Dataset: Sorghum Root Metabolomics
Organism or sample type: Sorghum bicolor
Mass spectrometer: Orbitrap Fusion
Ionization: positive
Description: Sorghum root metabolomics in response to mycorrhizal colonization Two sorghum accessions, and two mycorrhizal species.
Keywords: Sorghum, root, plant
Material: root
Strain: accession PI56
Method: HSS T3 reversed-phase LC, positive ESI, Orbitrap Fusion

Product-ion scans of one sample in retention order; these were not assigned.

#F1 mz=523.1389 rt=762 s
269.081: 100; 383.092: 93; 384.100: 79; 523.140: 40; 255.065: 22; 387.051: 9; 403.082: 3; 388.095: 2

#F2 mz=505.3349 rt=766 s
505.335: 100; 195.003: 8; 180.221: 7; 311.260: 7; 253.094: 6; 392.993: 5

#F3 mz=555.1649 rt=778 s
269.081: 100; 295.097: 83; 121.028: 40; 415.118: 5; 435.142: 4; 537.160: 3; 522.588: 3; 218.275: 3; 455.406: 3; 257.880: 3

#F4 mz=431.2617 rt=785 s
431.262: 100; 269.081: 11; 186.137: 5; 150.881: 4

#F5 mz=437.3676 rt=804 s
219.187: 100; 173.516: 37; 173.497: 19; 140.303: 4; 298.988: 4

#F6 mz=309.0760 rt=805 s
309.076: 100; 173.503: 20; 294.053: 10; 281.081: 8; 173.521: 5

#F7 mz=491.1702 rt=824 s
491.170: 100; 473.158: 13; 307.059: 13; 317.078: 3

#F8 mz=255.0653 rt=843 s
255.065: 100; 157.161: 4; 130.855: 4

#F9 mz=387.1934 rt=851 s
175.015: 100; 331.131: 45; 275.068: 28; 231.078: 14; 227.047: 11; 83.049: 9; 101.059: 5; 193.026: 3

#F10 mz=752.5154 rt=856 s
378.265: 100; 377.263: 99; 376.259: 42; 379.268: 41; 303.189: 3; 304.192: 3; 294.191: 2; 302.186: 2; 395.273: 2

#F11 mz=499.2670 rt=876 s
499.267: 100; 173.518: 28; 173.498: 19; 263.340: 5; 228.727: 5; 261.084: 4; 203.286: 4; 81.450: 4; 105.270: 4

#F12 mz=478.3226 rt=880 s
435.180: 100; 436.184: 18; 312.221: 12; 304.725: 11
